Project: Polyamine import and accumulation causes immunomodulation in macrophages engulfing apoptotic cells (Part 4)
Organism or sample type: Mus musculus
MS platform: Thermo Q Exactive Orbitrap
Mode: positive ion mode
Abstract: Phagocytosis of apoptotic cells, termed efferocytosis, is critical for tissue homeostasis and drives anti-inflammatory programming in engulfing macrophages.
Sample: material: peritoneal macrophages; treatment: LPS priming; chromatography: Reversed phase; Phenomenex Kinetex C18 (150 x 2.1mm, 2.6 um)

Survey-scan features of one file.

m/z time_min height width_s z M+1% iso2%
124.051 2.56 5.7e5 1 - - -
530.286 2.56 6.5e4 3 1 34 -
536.164 2.56 4.8e4 9 - - -
125.107 2.56 3.1e4 6 - - -
537.164 2.56 3.1e4 8 - - -
380.335 2.56 3.1e4 2 - - -
424.362 2.56 2.2e4 2 - - -
192.124 2.56 2.1e4 8 - - -
137.094 2.56 2.0e4 4 - - -
336.310 2.57 5.9e4 2 - - -
397.378 2.59 3.1e4 3 - - -
95.061 2.59 9.5e5 9 - - -
74.061 2.59 7.0e5 3 - - -
170.096 2.59 6.6e5 28 - - -
124.051 2.59 6.6e5 1 - - -
92.035 2.59 8.7e4 3 - - -
352.320 2.59 7.4e4 3 1 22 -
84.032 2.59 7.0e4 4 - - -
113.067 2.59 6.0e4 4 - - -
113.067 2.59 6.0e4 3 - - -
131.045 2.59 5.7e4 3 - - -
99.019 2.59 4.7e4 3 - - -
106.050 2.59 4.0e4 3 - - -
99.059 2.59 3.4e4 4 - - -
113.077 2.59 2.5e4 2 - - -
103.087 2.59 2.1e4 7 - - -
97.053 2.59 2.0e4 8 - - -
117.066 2.62 8.7e5 1 - - -
99.059 2.62 3.3e4 3 - - -
99.069 2.62 2.1e4 4 - - -
528.307 2.62 3.3e4 4 - - -
268.263 2.63 9.5e4 2 1 22 -
775.601 2.65 2.1e4 8 - - -
71.061 2.66 1.3e6 3 - - -
554.175 2.67 2.9e5 2 1 44 24
582.205 2.67 4.3e4 2 - - -
371.100 2.67 4.1e4 2 1 26 -
583.206 2.67 2.7e4 2 1 58 -
537.147 2.67 2.0e4 2 - - -
269.099 2.68 5.2e4 2 - - -
113.067 2.70 5.0e4 1 - - -
450.378 2.70 3.5e5 2 1 26 -
131.533 2.70 4.6e4 27 - - -
478.408 2.70 2.4e4 3 - - -
71.061 2.73 1.2e6 3 - - -
74.097 2.73 8.7e5 44 - - -
105.043 2.73 2.3e5 3 - - -
132.531 2.73 2.7e4 2 - - -
213.982 2.73 2.2e4 27 - - -
223.988 2.74 1.2e5 38 - - -
809.585 2.74 2.6e4 13 - - -
705.579 2.74 2.2e4 8 - - -
124.051 2.74 6.1e5 6 - - -
758.567 2.74 3.6e4 23 - - -
132.056 2.74 3.2e4 8 - - -
814.684 2.75 2.1e4 9 - - -
74.061 2.76 4.3e5 9 - - -
83.058 2.76 3.3e5 7 - - -
85.043 2.76 3.5e4 7 - - -
838.628 2.76 2.5e4 27 - - -
95.061 2.77 7.6e5 3 - - -
68.050 2.77 5.7e5 3 - - -
116.054 2.77 2.2e4 6 - - -
99.059 2.78 2.6e4 3 - - -
72.045 2.79 6.3e5 2 - - -
100.040 2.79 5.5e5 9 - - -
100.059 2.79 1.3e5 5 - - -
256.263 2.79 1.2e5 3 1 18 -
140.076 2.79 5.9e4 11 - - -
113.067 2.79 5.3e4 7 - - -
497.341 2.79 3.4e4 15 - - -
106.050 2.79 2.0e4 6 - - -
86.037 2.79 4.8e4 15 - - -
336.325 2.80 4.1e4 3 - - -
136.075 2.80 3.1e4 4 - - -
132.055 2.80 2.9e4 3 - - -
810.594 2.80 2.5e4 15 - - -
814.627 2.80 2.2e4 4 - - -
100.060 2.81 1.4e5 5 - - -
265.252 2.81 3.8e4 2 - - -
113.067 2.81 7.0e4 6 - - -
563.549 2.81 4.3e4 2 - - -
124.082 2.84 6.2e4 6 - - -
784.578 2.84 3.5e4 2 - - -
126.085 2.84 2.4e4 18 - - -
175.090 2.84 2.4e4 4 - - -
114.079 2.84 2.4e4 2 - - -
124.093 2.84 2.3e4 6 - - -
210.127 2.85 4.5e4 23 - - -
118.065 2.85 3.1e4 3 - - -
164.093 2.85 2.4e4 3 - - -
170.092 2.85 2.4e4 2 - - -
157.080 2.85 2.2e4 13 - - -
203.092 2.85 2.0e4 4 - - -
146.071 2.85 5.5e4 2 - - -
160.087 2.85 2.7e4 2 - - -
135.055 2.85 2.4e4 3 - - -
354.335 2.87 2.9e4 2 - - -
226.179 2.88 4.5e4 3 - - -
80.038 2.88 2.0e4 16 - - -
117.066 2.88 1.2e6 13 - - -
72.045 2.88 1.0e6 8 - - -
74.061 2.88 9.6e5 12 - - -
68.050 2.88 7.8e5 8 - - -
100.040 2.88 7.6e5 22 - - -
75.056 2.88 6.2e5 7 - - -
114.074 2.88 6.1e5 6 - - -
163.132 2.88 1.5e5 61 - - -
82.042 2.88 1.1e5 6 - - -
113.067 2.88 8.5e4 6 - - -
140.076 2.88 7.9e4 8 - - -
99.075 2.88 7.9e4 2 - - -
369.350 2.88 3.4e4 3 - - -
100.060 2.89 2.2e5 4 - - -
86.037 2.89 5.1e4 5 - - -
110.522 2.89 2.8e4 5 - - -
89.035 2.89 2.7e4 19 - - -
95.061 2.90 1.2e6 6 - - -
124.051 2.90 9.9e5 6 - - -
115.050 2.90 5.1e5 6 1 7 -
69.045 2.90 2.6e5 5 - - -
496.338 2.90 1.1e5 15 - - -
82.066 2.90 7.2e4 2 - - -
113.068 2.90 6.2e4 3 - - -
104.050 2.90 5.9e4 3 - - -
99.059 2.90 3.8e4 2 - - -
136.075 2.90 3.6e4 2 - - -
96.045 2.90 3.6e4 2 - - -
186.087 2.90 3.2e4 19 - - -
169.071 2.90 3.2e4 5 - - -
85.060 2.90 3.1e4 9 - - -
108.064 2.90 2.9e4 3 - - -
130.097 2.90 2.7e4 7 - - -
838.627 2.90 2.0e4 3 - - -
84.064 2.91 1.1e6 1 - - -
81.043 2.92 7.6e4 5 - - -
85.038 2.92 6.5e4 8 - - -
118.065 2.92 2.8e4 2 - - -
168.125 2.92 2.4e4 25 - - -
112.018 2.92 2.3e4 4 - - -
125.084 2.93 9.6e4 3 - - -
159.066 2.93 6.0e4 5 - - -
131.118 2.93 4.2e4 7 - - -
132.085 2.93 2.8e4 6 - - -
130.533 2.93 2.6e4 9 - - -
114.079 2.93 2.4e4 10 - - -
232.119 2.93 2.0e4 6 - - -
72.045 2.93 9.6e5 2 - - -
126.079 2.93 6.0e4 15 - - -
86.037 2.93 5.5e4 3 - - -
204.088 2.93 4.3e4 5 - - -
66.035 2.93 4.2e4 14 - - -
220.082 2.93 2.9e4 3 - - -
170.092 2.93 2.9e4 8 - - -
75.032 2.93 2.7e4 2 - - -
155.069 2.93 2.6e4 7 - - -
110.020 2.94 2.4e5 30 - - -
159.112 2.94 9.8e4 31 - - -
113.067 2.94 8.2e4 10 - - -
113.074 2.94 6.3e4 4 - - -
76.042 2.94 2.3e4 3 - - -
112.040 2.94 2.2e4 5 - - -
162.077 2.94 2.0e4 11 - - -
139.123 2.94 2.0e4 12 - - -
195.122 2.94 1.2e5 29 - - -
228.195 2.94 8.8e4 4 1 14 -
136.062 2.94 7.4e4 15 - - -
244.190 2.94 4.3e4 2 - - -
270.278 2.94 3.3e4 2 - - -
455.333 2.94 2.7e4 2 - - -
148.050 2.94 2.2e4 11 - - -
129.029 2.94 2.0e4 7 - - -
127.061 2.95 2.9e4 5 - - -
124.051 2.95 1.0e6 16 - - -
68.050 2.95 7.3e5 3 - - -
141.079 2.95 1.1e5 54 - - -
113.075 2.95 7.4e4 18 - - -
115.075 2.95 4.8e4 7 - - -
98.080 2.95 4.6e4 6 - - -
450.377 2.95 3.9e4 3 - - -
187.126 2.95 2.1e4 21 - - -
150.128 2.95 2.1e4 4 - - -
192.124 2.95 2.0e4 11 - - -
100.076 2.96 1.0e5 19 - - -
148.074 2.96 2.8e4 4 - - -
733.553 2.96 2.4e4 3 - - -
216.087 2.96 2.4e4 4 - - -
102.066 2.97 6.1e4 6 - - -
130.061 2.97 6.1e4 13 - - -
230.103 2.97 2.6e4 5 - - -
97.076 2.97 9.5e5 50 - - -
125.071 2.97 3.6e5 22 - - -
98.060 2.97 9.0e4 6 - - -
106.051 2.97 2.4e4 4 - - -
70.029 2.97 2.3e4 17 - - -
82.029 2.97 2.1e4 5 - - -
99.069 2.97 2.0e4 9 - - -
80.050 2.98 3.9e5 2 - - -
126.066 2.98 3.2e5 18 - - -
107.061 2.98 2.5e5 15 - - -
149.082 2.98 2.5e5 52 - - -
111.056 2.98 2.5e5 54 - - -
96.069 2.98 2.4e5 5 - - -
164.101 2.98 2.0e5 44 - - -
160.074 2.98 2.0e5 12 - - -
238.129 2.98 1.8e5 34 - - -
177.077 2.98 1.7e5 10 1 9 -
191.092 2.98 1.3e5 7 - - -
81.043 2.98 1.2e5 7 - - -
147.066 2.98 9.6e4 3 - - -
150.090 2.98 9.5e4 8 - - -
164.081 2.98 8.3e4 9 - - -
178.084 2.98 7.5e4 21 - - -
132.055 2.98 7.3e4 7 - - -
121.076 2.98 6.4e4 3 - - -
125.095 2.98 6.4e4 10 - - -
119.060 2.98 6.3e4 5 - - -
206.103 2.98 6.2e4 4 - - -
193.072 2.98 6.0e4 8 - - -
93.045 2.98 6.0e4 5 - - -
153.077 2.98 5.9e4 13 - - -
134.045 2.98 4.8e4 9 - - -
174.077 2.98 4.7e4 3 - - -
178.108 2.98 4.5e4 20 - - -
138.085 2.98 4.5e4 24 - - -
122.059 2.98 4.2e4 10 - - -
207.087 2.98 4.0e4 14 - - -
109.064 2.98 3.9e4 6 - - -
187.097 2.98 3.8e4 4 - - -
178.097 2.98 3.8e4 4 - - -
184.071 2.98 3.5e4 15 - - -
168.113 2.98 3.3e4 8 - - -
189.077 2.98 3.2e4 12 - - -
214.108 2.98 3.2e4 5 - - -
94.066 2.98 3.0e4 7 - - -
106.040 2.98 3.0e4 10 - - -
176.081 2.98 2.9e4 16 - - -
167.056 2.98 2.8e4 26 - - -
186.077 2.98 2.8e4 7 - - -
131.060 2.98 2.6e4 3 - - -
158.071 2.98 2.3e4 3 - - -
133.076 2.98 2.2e4 3 - - -
173.092 2.98 2.2e4 6 - - -
72.045 2.98 1.0e6 8 - - -
100.060 2.98 2.3e5 6 - - -
160.087 2.98 3.1e4 9 - - -
129.029 2.98 2.3e4 2 - - -
104.050 2.98 2.1e4 3 - - -
550.466 2.99 3.3e4 3 - - -
522.435 2.99 8.4e5 2 1 30 -
171.099 2.99 1.2e5 87 - - -
124.083 2.99 1.1e5 11 - - -
86.037 2.99 5.6e4 3 - - -
505.408 2.99 2.9e4 2 - - -
179.083 2.99 2.4e4 4 - - -
129.102 2.99 2.4e4 5 - - -
140.076 3.00 9.1e4 2 - - -
157.060 3.00 5.9e4 28 - - -
127.074 3.00 3.7e4 6 - - -
73.066 3.00 3.0e4 14 - - -
70.041 3.00 2.8e4 7 - - -
95.056 3.00 2.8e4 6 - - -
112.051 3.01 7.5e5 20 - - -
139.074 3.01 3.6e5 34 - - -
82.053 3.01 2.1e5 4 - - -
114.055 3.01 9.0e4 51 - - -
198.087 3.01 8.3e4 10 - - -
180.076 3.01 7.8e4 21 - - -
100.027 3.01 3.0e4 11 - - -
209.103 3.01 2.5e4 12 - - -
194.139 3.01 2.5e4 12 - - -
213.097 3.01 2.4e4 2 - - -
110.522 3.01 2.3e4 6 - - -
132.085 3.01 2.2e4 3 - - -
211.082 3.02 6.4e4 6 - - -
123.043 3.02 2.5e4 5 - - -
127.061 3.02 2.1e4 3 - - -
114.079 3.03 2.5e4 4 - - -
384.345 3.03 2.4e4 2 - - -
790.618 3.03 2.3e4 3 - - -
204.124 3.03 2.1e4 10 - - -
182.985 3.04 1.4e5 4 - - -
203.092 3.04 2.2e4 6 - - -
109.023 3.04 2.1e4 5 - - -
95.061 3.05 1.1e6 6 - - -
124.091 3.05 7.4e4 7 - - -
124.063 3.05 2.4e4 11 - - -
216.123 3.05 2.3e4 18 - - -
179.056 3.05 2.2e4 16 - - -
74.061 3.05 8.9e5 4 - - -
90.055 3.05 5.7e5 9 1 2 -
84.056 3.05 5.2e5 54 - - -
103.051 3.05 2.7e5 54 - - -
102.055 3.05 2.0e5 38 - - -
86.061 3.05 1.6e5 22 - - -
102.092 3.05 6.3e4 53 - - -
128.107 3.05 3.9e4 17 - - -
83.058 3.06 4.9e5 5 - - -
146.980 3.06 3.2e5 1 - - -
115.087 3.06 1.7e5 15 - - -
86.037 3.06 6.1e4 2 - - -
73.077 3.06 2.6e4 10 - - -
92.035 3.06 1.2e5 6 - - -
126.030 3.06 3.5e4 17 - - -
110.035 3.06 2.8e4 17 - - -
530.322 3.06 2.7e4 7 - - -
142.088 3.06 2.3e4 8 - - -
234.169 3.06 2.2e4 4 - - -
156.040 3.07 9.5e4 9 - - -
131.045 3.07 8.1e4 5 - - -
145.061 3.07 7.2e4 20 - - -
170.055 3.07 5.4e4 9 - - -
99.052 3.07 5.4e4 3 - - -
140.089 3.07 4.5e4 28 - - -
167.129 3.07 3.6e4 11 - - -
123.043 3.07 2.8e4 2 - - -
144.102 3.07 2.6e4 17 - - -
129.029 3.07 2.2e4 9 - - -
239.132 3.07 2.0e4 6 - - -
656.223 3.08 3.5e4 2 - - -
179.128 3.08 2.5e4 15 - - -
213.982 3.08 2.4e4 7 - - -
628.193 3.08 3.6e5 2 1 48 34
223.063 3.08 2.8e4 2 - - -
124.091 3.09 9.3e4 18 - - -
124.082 3.09 9.2e4 5 - - -
128.045 3.09 4.2e4 20 - - -
106.050 3.09 3.9e4 27 - - -
136.076 3.09 3.0e4 6 - - -
108.064 3.09 2.0e4 5 - - -
132.065 3.09 1.3e5 54 - - -
140.076 3.09 7.9e4 6 - - -
146.081 3.09 6.7e4 36 - - -
130.086 3.09 6.6e4 42 - - -
199.180 3.09 3.0e4 19 - - -
74.024 3.09 3.0e4 3 - - -
95.061 3.10 1.2e6 2 - - -
88.040 3.10 9.9e4 26 - - -
84.081 3.10 8.3e4 14 - - -
113.067 3.10 8.3e4 3 - - -
168.076 3.10 8.2e4 23 - - -
99.052 3.10 5.6e4 3 - - -
183.087 3.10 5.0e4 14 - - -
67.030 3.10 3.6e4 20 - - -
150.085 3.10 2.7e4 2 - - -
192.088 3.10 2.5e4 3 - - -
84.058 3.10 5.6e5 8 1 5 -
112.087 3.10 3.2e5 55 - - -
134.071 3.10 1.8e5 29 - - -
158.081 3.10 1.3e5 54 - - -
176.105 3.10 1.2e5 21 - - -
140.077 3.10 8.8e4 3 - - -
188.092 3.10 5.8e4 5 - - -
178.116 3.10 3.3e4 2 - - -
197.066 3.10 3.3e4 5 - - -
114.103 3.10 3.3e4 7 - - -
87.044 3.10 2.9e4 6 - - -
130.097 3.10 2.9e4 4 - - -
119.045 3.10 2.7e4 7 - - -
216.087 3.10 2.5e4 4 - - -
126.093 3.10 2.4e4 9 - - -
192.124 3.10 2.4e4 4 - - -
184.075 3.10 2.3e4 13 - - -
190.072 3.10 2.2e4 7 - - -
203.092 3.10 2.2e4 4 - - -
234.098 3.10 2.2e4 6 - - -
117.066 3.11 1.0e6 26 - - -
105.043 3.11 8.5e5 2 - - -
159.076 3.11 4.9e5 54 - - -
114.066 3.11 1.6e5 52 - - -
136.021 3.11 1.3e5 66 - - -
144.065 3.11 1.0e5 55 - - -
220.119 3.11 9.2e4 52 - - -
160.096 3.11 8.7e4 27 - - -
176.093 3.11 7.8e4 15 - - -
102.066 3.11 6.7e4 2 - - -
165.089 3.11 5.8e4 14 - - -
184.108 3.11 5.2e4 2 - - -
225.097 3.11 5.0e4 18 - - -
98.097 3.11 4.6e4 8 - - -
224.011 3.11 4.0e4 5 - - -
103.087 3.11 3.3e4 5 - - -
101.108 3.11 3.2e4 3 - - -
138.079 3.11 2.6e4 3 - - -
391.283 3.11 2.3e4 7 - - -
114.079 3.11 2.1e4 2 - - -
85.077 3.12 1.1e6 20 - - -
72.045 3.12 9.2e5 5 - - -
142.122 3.12 2.4e4 5 - - -
119.082 3.12 2.0e4 5 - - -
86.037 3.12 6.3e4 3 - - -
95.061 3.13 9.6e5 1 - - -
113.067 3.13 7.3e4 2 - - -
124.093 3.14 3.7e4 13 - - -
343.130 3.14 2.8e4 4 - - -
140.077 3.15 7.1e4 2 - - -
132.056 3.15 5.5e4 6 - - -
776.229 3.15 3.5e4 5 - - -
167.100 3.15 3.5e4 20 - - -
778.227 3.15 3.0e4 4 - - -
